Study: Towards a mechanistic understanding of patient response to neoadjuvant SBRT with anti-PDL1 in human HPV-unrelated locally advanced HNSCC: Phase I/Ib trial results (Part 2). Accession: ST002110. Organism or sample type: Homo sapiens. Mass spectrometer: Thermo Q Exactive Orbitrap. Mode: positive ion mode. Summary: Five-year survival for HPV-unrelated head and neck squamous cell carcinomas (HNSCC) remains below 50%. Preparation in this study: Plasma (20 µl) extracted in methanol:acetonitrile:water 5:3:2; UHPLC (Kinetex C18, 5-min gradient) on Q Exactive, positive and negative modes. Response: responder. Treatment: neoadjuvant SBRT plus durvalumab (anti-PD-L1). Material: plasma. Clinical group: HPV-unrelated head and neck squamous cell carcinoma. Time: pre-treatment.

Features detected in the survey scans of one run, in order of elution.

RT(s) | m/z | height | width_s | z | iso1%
201 | 366.373 | 2.3e4 | 3 | 1 | 22
201 | 203.933 | 8.3e3 | 11 | - | -
201 | 139.915 | 7.0e3 | 2 | - | -
201 | 359.240 | 6.3e3 | 7 | - | -
201 | 785.650 | 6.0e3 | 10 | - | -
201 | 797.527 | 4.7e3 | 6 | - | -
201 | 140.068 | 3.6e3 | 13 | - | -
201 | 757.621 | 3.5e3 | 6 | - | -
201 | 190.902 | 3.2e3 | 13 | - | -
201 | 138.995 | 2.7e3 | 20 | - | -
201 | 144.933 | 2.6e3 | 17 | - | -
201 | 231.251 | 2.6e3 | 3 | - | -
201 | 820.490 | 2.5e3 | 4 | - | -
201 | 778.535 | 2.5e3 | 10 | - | -
201 | 224.011 | 2.5e3 | 28 | - | -
201 | 566.321 | 2.4e3 | 7 | - | -
201 | 216.986 | 2.3e3 | 4 | - | -
201 | 741.528 | 2.2e3 | 4 | - | -
201 | 142.991 | 2.1e3 | 7 | - | -
201 | 274.274 | 2.1e3 | 26 | - | -
201 | 195.157 | 2.0e3 | 17 | - | -
201 | 212.201 | 2.0e3 | 12 | - | -
201 | 806.060 | 1.8e3 | 4 | - | -
201 | 443.333 | 1.7e3 | 7 | - | -
201 | 180.138 | 1.6e3 | 5 | - | -
201 | 179.064 | 1.5e3 | 3 | - | -
202 | 781.053 | 4.9e3 | 10 | - | -
202 | 863.512 | 2.6e3 | 6 | - | -
202 | 214.253 | 1.9e3 | 11 | - | -
202 | 526.431 | 1.8e3 | 7 | - | -
203 | 325.321 | 1.6e4 | 2 | 1 | 22
203 | 213.983 | 4.1e3 | 17 | - | -
203 | 866.538 | 3.7e3 | 12 | - | -
203 | 130.533 | 3.0e3 | 15 | - | -
203 | 771.069 | 2.8e3 | 10 | - | -
203 | 880.477 | 2.8e3 | 10 | - | -
203 | 145.127 | 2.6e3 | 13 | - | -
203 | 740.522 | 2.6e3 | 7 | - | -
203 | 786.656 | 2.4e3 | 3 | 1 | 80
203 | 188.978 | 2.1e3 | 16 | - | -
203 | 468.419 | 2.0e3 | 6 | - | -
203 | 343.286 | 2.0e3 | 3 | - | -
203 | 132.957 | 1.8e3 | 4 | - | -
203 | 79.021 | 1.8e3 | 6 | - | -
203 | 94.053 | 1.7e3 | 4 | - | -
204 | 109.022 | 2.0e3 | 10 | - | -
204 | 133.063 | 1.9e3 | 7 | - | -
204 | 135.003 | 1.7e3 | 6 | - | -
204 | 310.310 | 9.4e4 | 3 | 1 | 25
204 | 179.093 | 3.9e4 | 6 | 1 | 9
204 | 132.003 | 1.5e4 | 16 | - | -
204 | 137.082 | 9.5e3 | 5 | - | -
204 | 160.074 | 7.1e3 | 4 | - | -
204 | 135.067 | 6.6e3 | 11 | - | -
204 | 90.507 | 5.1e3 | 13 | - | -
204 | 167.093 | 5.0e3 | 4 | - | -
204 | 112.896 | 3.5e3 | 3 | - | -
204 | 174.090 | 3.3e3 | 11 | - | -
204 | 856.583 | 2.9e3 | 5 | - | -
204 | 112.112 | 2.8e3 | 7 | - | -
204 | 150.103 | 2.5e3 | 8 | - | -
204 | 290.074 | 2.2e3 | 4 | - | -
204 | 228.232 | 2.0e3 | 4 | - | -
205 | 99.055 | 2.2e4 | 2 | - | -
205 | 71.060 | 9.6e3 | 3 | - | -
205 | 149.082 | 9.3e3 | 5 | - | -
205 | 120.055 | 8.2e3 | 5 | - | -
205 | 110.071 | 6.3e3 | 3 | - | -
205 | 438.379 | 1.7e3 | 15 | - | -
205 | 81.045 | 8.6e4 | 2 | - | -
205 | 140.082 | 8.4e4 | 3 | - | -
205 | 80.948 | 7.3e4 | 2 | - | -
205 | 163.098 | 3.2e4 | 5 | - | -
205 | 122.071 | 2.8e4 | 5 | - | -
205 | 136.087 | 2.2e4 | 5 | - | -
205 | 161.082 | 1.8e4 | 5 | - | -
205 | 152.082 | 9.9e3 | 4 | - | -
205 | 134.071 | 9.4e3 | 10 | - | -
205 | 148.087 | 8.5e3 | 11 | - | -
205 | 218.103 | 6.5e3 | 4 | - | -
205 | 200.093 | 5.8e3 | 9 | - | -
205 | 177.077 | 5.3e3 | 11 | - | -
205 | 147.066 | 4.5e3 | 7 | - | -
205 | 202.109 | 4.3e3 | 11 | - | -
205 | 206.103 | 3.9e3 | 9 | - | -
205 | 153.090 | 3.4e3 | 10 | - | -
205 | 176.093 | 3.0e3 | 6 | - | -
205 | 145.029 | 2.9e3 | 6 | - | -
205 | 121.040 | 2.8e3 | 13 | - | -
205 | 394.352 | 2.7e3 | 8 | - | -
205 | 173.082 | 2.5e3 | 6 | - | -
206 | 224.988 | 2.5e3 | 8 | - | -
206 | 145.024 | 2.0e3 | 6 | - | -
207 | 135.084 | 3.4e3 | 22 | - | -
207 | 794.061 | 2.5e3 | 5 | - | -
207 | 140.107 | 2.2e3 | 17 | - | -
207 | 364.357 | 1.9e3 | 8 | - | -
207 | 139.050 | 1.5e3 | 9 | - | -
208 | 81.045 | 1.7e5 | 2 | 1 | 3
208 | 113.071 | 1.1e5 | 2 | - | -
208 | 99.055 | 5.4e4 | 2 | - | -
208 | 95.060 | 3.2e4 | 2 | - | -
208 | 85.040 | 2.7e4 | 3 | - | -
208 | 98.071 | 2.2e4 | 3 | - | -
208 | 71.060 | 2.0e4 | 2 | - | -
208 | 110.071 | 9.6e3 | 2 | - | -
208 | 84.057 | 7.9e3 | 6 | - | -
208 | 108.056 | 7.3e3 | 3 | - | -
208 | 121.063 | 4.1e3 | 9 | - | -
208 | 155.118 | 3.5e3 | 12 | - | -
208 | 137.090 | 2.2e3 | 5 | - | -
208 | 116.071 | 1.6e3 | 5 | - | -
208 | 638.336 | 4.4e4 | 3 | 1 | 39
208 | 724.258 | 2.6e4 | 3 | 1 | 36
208 | 621.310 | 2.4e4 | 3 | 1 | 31
208 | 643.292 | 2.3e4 | 3 | 1 | 26
208 | 666.368 | 1.3e4 | 3 | 1 | 41
208 | 407.748 | 1.5e3 | 6 | - | -
209 | 296.294 | 1.3e5 | 3 | 1 | 19
209 | 659.266 | 5.9e3 | 3 | - | -
210 | 336.326 | 1.6e5 | 3 | 1 | 26
210 | 319.299 | 4.9e3 | 3 | - | -
210 | 129.958 | 4.1e3 | 15 | - | -
210 | 601.485 | 3.1e3 | 24 | - | -
210 | 145.033 | 2.6e3 | 24 | - | -
210 | 184.133 | 2.1e3 | 14 | - | -
210 | 145.041 | 1.9e3 | 4 | - | -
210 | 234.040 | 1.5e3 | 5 | - | -
210 | 103.955 | 3.2e5 | 22 | 1 | 2
210 | 369.351 | 3.9e4 | 4 | 1 | 20
210 | 228.196 | 1.1e4 | 17 | - | -
210 | 359.240 | 5.7e3 | 5 | - | -
210 | 730.538 | 4.7e3 | 6 | - | -
210 | 244.190 | 4.5e3 | 5 | - | -
210 | 143.118 | 3.7e3 | 39 | - | -
210 | 178.159 | 3.4e3 | 3 | - | -
210 | 148.981 | 3.2e3 | 5 | - | -
210 | 227.154 | 3.1e3 | 5 | - | -
210 | 299.110 | 3.1e3 | 11 | - | -
210 | 214.180 | 2.8e3 | 17 | - | -
210 | 135.117 | 2.7e3 | 9 | - | -
210 | 797.623 | 2.6e3 | 13 | - | -
210 | 144.838 | 2.6e3 | 17 | - | -
210 | 522.596 | 2.5e3 | 5 | - | -
210 | 254.190 | 2.1e3 | 9 | - | -
210 | 123.100 | 2.1e3 | 7 | - | -
210 | 213.142 | 2.0e3 | 3 | - | -
210 | 820.525 | 2.0e3 | 4 | - | -
210 | 215.125 | 1.9e3 | 4 | - | -
210 | 343.286 | 1.7e3 | 4 | - | -
211 | 188.093 | 3.9e3 | 9 | - | -
211 | 212.201 | 2.5e3 | 8 | - | -
211 | 745.557 | 2.4e3 | 5 | - | -
211 | 201.073 | 2.2e3 | 5 | - | -
211 | 191.093 | 2.1e3 | 6 | - | -
211 | 270.315 | 1.7e3 | 5 | - | -
211 | 226.146 | 1.6e3 | 5 | - | -
212 | 105.953 | 1.4e5 | 6 | - | -
212 | 139.915 | 8.4e3 | 2 | - | -
212 | 160.996 | 7.5e3 | 26 | - | -
212 | 368.425 | 7.2e3 | 11 | - | -
212 | 158.154 | 5.8e3 | 19 | - | -
212 | 200.070 | 4.7e3 | 17 | - | -
212 | 91.006 | 4.0e3 | 6 | - | -
212 | 148.987 | 3.5e3 | 20 | - | -
212 | 112.519 | 3.5e3 | 9 | - | -
212 | 783.069 | 3.4e3 | 13 | - | -
212 | 179.064 | 3.3e3 | 10 | - | -
212 | 375.214 | 3.1e3 | 6 | - | -
212 | 184.112 | 2.9e3 | 11 | - | -
212 | 290.074 | 2.6e3 | 3 | - | -
212 | 272.258 | 2.1e3 | 5 | - | -
212 | 212.164 | 1.9e3 | 7 | - | -
212 | 171.100 | 2.9e4 | 56 | - | -
212 | 136.022 | 2.1e4 | 26 | - | -
212 | 213.146 | 1.2e4 | 20 | - | -
212 | 76.039 | 4.0e3 | 5 | - | -
212 | 614.777 | 3.0e3 | 13 | - | -
212 | 228.232 | 2.3e3 | 11 | - | -
212 | 482.404 | 2.3e3 | 18 | - | -
212 | 107.070 | 2.3e3 | 13 | - | -
212 | 526.431 | 2.2e3 | 5 | - | -
212 | 139.050 | 2.1e3 | 9 | - | -
212 | 252.195 | 2.1e3 | 9 | - | -
212 | 184.018 | 2.1e3 | 4 | - | -
212 | 789.611 | 2.0e3 | 3 | - | -
212 | 222.052 | 1.8e3 | 4 | - | -
212 | 239.149 | 1.8e3 | 4 | - | -
212 | 138.091 | 1.7e3 | 3 | - | -
213 | 82.065 | 6.6e3 | 3 | - | -
213 | 770.062 | 3.3e3 | 12 | - | -
213 | 214.253 | 3.1e3 | 4 | - | -
213 | 195.123 | 2.5e3 | 12 | - | -
213 | 735.570 | 2.0e3 | 4 | - | -
213 | 81.045 | 1.8e5 | 3 | 1 | 4
213 | 140.082 | 8.4e4 | 3 | - | -
213 | 99.055 | 5.9e4 | 3 | - | -
213 | 95.060 | 3.5e4 | 3 | - | -
213 | 98.071 | 3.0e4 | 3 | - | -
213 | 85.040 | 2.8e4 | 3 | - | -
213 | 71.060 | 2.1e4 | 3 | - | -
213 | 125.071 | 1.6e4 | 16 | - | -
213 | 110.071 | 1.3e4 | 3 | - | -
213 | 174.957 | 1.1e4 | 11 | - | -
213 | 225.196 | 4.1e3 | 34 | - | -
213 | 87.055 | 3.9e3 | 4 | - | -
213 | 568.427 | 3.3e3 | 2 | - | -
213 | 151.097 | 2.9e3 | 4 | - | -
213 | 174.090 | 2.7e3 | 4 | - | -
213 | 102.068 | 2.6e3 | 17 | - | -
213 | 257.168 | 2.1e3 | 4 | - | -
213 | 762.505 | 1.9e3 | 4 | - | -
213 | 102.055 | 1.8e3 | 9 | - | -
214 | 136.062 | 5.0e3 | 5 | - | -
214 | 133.530 | 4.1e3 | 8 | - | -
214 | 172.152 | 3.3e3 | 32 | - | -
214 | 820.490 | 1.8e3 | 3 | - | -
214 | 132.957 | 1.7e3 | 6 | - | -
214 | 256.263 | 1.5e3 | 3 | - | -
214 | 90.507 | 4.7e3 | 6 | - | -
214 | 229.199 | 1.8e3 | 5 | - | -
215 | 152.047 | 3.8e3 | 16 | - | -
215 | 172.103 | 2.3e3 | 15 | - | -
215 | 106.951 | 1.9e3 | 7 | - | -
215 | 218.978 | 4.3e3 | 10 | - | -
215 | 130.533 | 2.5e3 | 6 | - | -
216 | 179.093 | 2.7e4 | 3 | - | -
216 | 558.095 | 6.1e3 | 6 | - | -
216 | 824.552 | 2.9e3 | 13 | - | -
216 | 814.625 | 2.3e3 | 11 | - | -
216 | 118.086 | 4.8e4 | 29 | - | -
216 | 536.165 | 3.2e4 | 5 | 1 | 54
216 | 610.184 | 1.7e4 | 9 | - | -
216 | 862.624 | 9.0e3 | 5 | 1 | 71
216 | 884.606 | 6.3e3 | 4 | 1 | 42
216 | 735.571 | 4.8e3 | 2 | - | -
216 | 795.572 | 4.4e3 | 10 | - | -
216 | 224.988 | 3.6e3 | 6 | - | -
216 | 86.060 | 2.7e3 | 16 | - | -
216 | 776.557 | 2.6e3 | 9 | - | -
216 | 754.058 | 2.6e3 | 9 | - | -
216 | 730.593 | 2.3e3 | 5 | - | -
216 | 216.986 | 2.2e3 | 4 | - | -
216 | 604.310 | 2.0e3 | 5 | - | -
216 | 443.334 | 1.8e3 | 4 | - | -
216 | 237.020 | 1.6e3 | 3 | - | -
217 | 217.979 | 1.0e4 | 12 | - | -
217 | 496.339 | 2.4e3 | 12 | - | -
217 | 98.961 | 2.1e3 | 13 | - | -
217 | 808.076 | 3.2e3 | 8 | - | -
217 | 793.052 | 2.7e3 | 10 | - | -
217 | 812.671 | 2.6e3 | 12 | - | -
217 | 198.017 | 2.4e3 | 7 | - | -
217 | 188.978 | 2.3e3 | 8 | - | -
217 | 742.534 | 2.2e3 | 8 | - | -
217 | 226.035 | 1.4e3 | 4 | - | -
218 | 215.983 | 1.9e4 | 11 | - | -
218 | 85.040 | 1.7e4 | 4 | - | -
218 | 557.094 | 1.1e4 | 5 | - | -
218 | 611.184 | 8.3e3 | 8 | - | -
218 | 612.182 | 6.2e3 | 8 | 1 | 46
218 | 133.032 | 5.8e3 | 2 | - | -
218 | 559.092 | 4.3e3 | 6 | 1 | 44
218 | 100.011 | 3.3e3 | 2 | - | -
218 | 90.507 | 3.2e3 | 2 | - | -
218 | 757.621 | 3.2e3 | 9 | - | -
218 | 771.068 | 2.6e3 | 6 | - | -
218 | 185.988 | 2.1e3 | 7 | - | -
218 | 494.324 | 2.0e3 | 3 | - | -
218 | 167.998 | 1.9e3 | 9 | - | -
218 | 676.547 | 1.7e3 | 7 | - | -
218 | 162.127 | 1.6e3 | 4 | - | -
218 | 81.045 | 1.1e5 | 2 | - | -
218 | 99.055 | 3.0e4 | 2 | - | -
218 | 100.063 | 2.5e4 | 3 | - | -
218 | 84.057 | 1.2e4 | 7 | - | -
218 | 120.056 | 5.8e3 | 6 | - | -
218 | 123.055 | 4.5e3 | 5 | - | -
218 | 85.076 | 4.2e3 | 3 | - | -
218 | 120.025 | 4.0e3 | 8 | - | -
218 | 724.526 | 3.7e3 | 14 | - | -
218 | 689.559 | 3.3e3 | 7 | - | -
218 | 178.991 | 2.9e3 | 16 | - | -
218 | 814.687 | 2.7e3 | 13 | - | -
218 | 177.952 | 2.0e3 | 6 | - | -
219 | 138.066 | 1.2e4 | 7 | - | -
219 | 149.082 | 8.5e3 | 4 | - | -
219 | 200.093 | 4.4e3 | 4 | - | -
219 | 185.007 | 2.6e3 | 10 | - | -
219 | 193.109 | 2.4e3 | 3 | - | -
219 | 112.520 | 2.3e3 | 4 | - | -
219 | 375.214 | 2.2e3 | 4 | - | -
219 | 749.530 | 2.0e3 | 5 | - | -
219 | 184.018 | 1.8e3 | 5 | - | -
219 | 227.015 | 1.8e3 | 7 | - | -
220 | 807.069 | 2.2e3 | 3 | - | -
220 | 148.087 | 7.1e3 | 4 | - | -
220 | 202.109 | 3.2e3 | 4 | - | -
220 | 188.093 | 2.1e3 | 3 | - | -
220 | 137.071 | 2.1e3 | 3 | - | -
221 | 867.542 | 3.5e3 | 10 | - | -
221 | 261.130 | 2.1e3 | 14 | - | -
221 | 81.045 | 1.8e5 | 2 | 1 | 5
221 | 140.082 | 9.9e4 | 2 | 1 | 6
221 | 99.055 | 6.8e4 | 2 | - | -
221 | 85.040 | 3.3e4 | 2 | - | -
221 | 163.098 | 3.0e4 | 5 | 1 | 13
221 | 98.071 | 2.2e4 | 5 | - | -
221 | 71.060 | 2.1e4 | 2 | - | -
221 | 125.090 | 1.9e4 | 40 | - | -
221 | 124.051 | 1.1e4 | 4 | - | -
221 | 96.056 | 9.8e3 | 3 | - | -
221 | 776.233 | 8.8e3 | 3 | 1 | 57
221 | 100.039 | 6.6e3 | 6 | - | -
221 | 154.097 | 5.9e3 | 7 | - | -
221 | 165.077 | 5.8e3 | 3 | - | -
221 | 135.079 | 5.7e3 | 5 | - | -
221 | 175.098 | 5.1e3 | 4 | - | -
221 | 794.566 | 4.8e3 | 14 | 2 | 92
221 | 864.522 | 4.5e3 | 7 | - | -
221 | 121.063 | 4.3e3 | 7 | - | -
221 | 150.066 | 4.0e3 | 7 | - | -
221 | 90.507 | 3.4e3 | 3 | - | -
221 | 139.074 | 2.9e3 | 4 | - | -
221 | 797.588 | 2.9e3 | 12 | - | -
221 | 746.508 | 2.9e3 | 11 | - | -
221 | 707.542 | 1.8e3 | 4 | - | -
222 | 130.095 | 4.4e3 | 6 | - | -
222 | 150.103 | 3.5e3 | 4 | - | -
222 | 764.578 | 2.5e3 | 5 | - | -
222 | 779.540 | 2.5e3 | 7 | - | -
222 | 179.064 | 2.2e3 | 6 | - | -
222 | 215.125 | 2.1e3 | 9 | - | -
222 | 106.001 | 3.2e3 | 11 | - | -
222 | 201.073 | 1.7e3 | 7 | - | -
223 | 163.001 | 8.8e3 | 6 | - | -
223 | 839.513 | 8.0e3 | 6 | - | -
223 | 299.138 | 6.3e3 | 2 | - | -
223 | 254.823 | 4.2e3 | 4 | - | -
223 | 258.818 | 2.7e3 | 3 | - | -
223 | 122.978 | 2.5e3 | 3 | - | -
223 | 82.945 | 9.2e4 | 5 | - | -
223 | 585.270 | 8.1e4 | 3 | 1 | 35
223 | 629.234 | 2.6e4 | 3 | 1 | 39
223 | 196.865 | 1.4e4 | 5 | - | -
223 | 584.262 | 1.3e4 | 2 | - | -
223 | 179.933 | 1.1e4 | 6 | - | -
223 | 607.252 | 9.5e3 | 3 | - | -
223 | 256.820 | 7.1e3 | 4 | - | -
223 | 233.110 | 4.8e3 | 10 | - | -
223 | 862.509 | 4.4e3 | 6 | - | -
223 | 753.557 | 4.2e3 | 11 | - | -
223 | 174.128 | 3.5e3 | 3 | - | -
223 | 784.077 | 2.7e3 | 4 | - | -
223 | 314.779 | 2.5e3 | 3 | - | -
223 | 283.839 | 2.4e3 | 3 | - | -
224 | 189.962 | 2.8e3 | 5 | - | -
224 | 88.112 | 1.3e5 | 3 | 1 | 5
224 | 198.862 | 1.3e4 | 5 | - | -
224 | 141.139 | 5.7e3 | 2 | - | -
224 | 138.102 | 5.6e3 | 3 | - | -
224 | 115.087 | 4.8e3 | 5 | - | -
224 | 200.859 | 4.3e3 | 4 | - | -
224 | 139.087 | 4.3e3 | 4 | - | -
224 | 164.998 | 2.9e3 | 6 | - | -
224 | 316.939 | 2.5e3 | 4 | - | -
224 | 482.404 | 2.5e3 | 4 | - | -
225 | 103.955 | 5.2e5 | 3 | 1 | 2
225 | 102.128 | 4.9e5 | 3 | 1 | 6
225 | 90.977 | 3.8e5 | 3 | - | -
225 | 80.948 | 3.1e5 | 6 | - | -
225 | 74.096 | 2.9e5 | 6 | 1 | 4
225 | 226.951 | 1.6e5 | 2 | - | -
225 | 153.139 | 1.5e5 | 2 | 1 | 10
225 | 158.964 | 1.5e5 | 3 | - | -
225 | 69.045 | 1.4e5 | 3 | - | -
225 | 216.923 | 1.1e5 | 3 | - | -
225 | 145.979 | 9.9e4 | 3 | - | -
225 | 247.166 | 8.8e4 | 3 | 1 | 12
225 | 150.128 | 8.7e4 | 2 | 1 | 9
225 | 107.967 | 5.7e4 | 3 | - | -
225 | 147.977 | 5.2e4 | 3 | - | -
225 | 162.907 | 4.9e4 | 3 | - | -
225 | 122.096 | 4.3e4 | 2 | 1 | 13
225 | 86.096 | 3.9e4 | 3 | - | -
225 | 218.920 | 3.5e4 | 3 | - | -
225 | 148.935 | 3.3e4 | 3 | - | -
225 | 121.966 | 3.1e4 | 3 | - | -
225 | 236.998 | 2.8e4 | 7 | - | -
225 | 138.906 | 2.7e4 | 6 | - | -
225 | 184.889 | 2.6e4 | 2 | - | -
225 | 158.998 | 2.6e4 | 3 | - | -
225 | 123.971 | 2.6e4 | 6 | - | -
225 | 136.112 | 2.3e4 | 2 | - | -
225 | 294.938 | 2.3e4 | 2 | - | -
225 | 171.186 | 2.2e4 | 3 | - | -
225 | 206.894 | 2.2e4 | 4 | - | -
225 | 242.925 | 2.1e4 | 2 | - | -
225 | 185.115 | 1.7e4 | 7 | - | -
225 | 176.143 | 1.7e4 | 2 | - | -
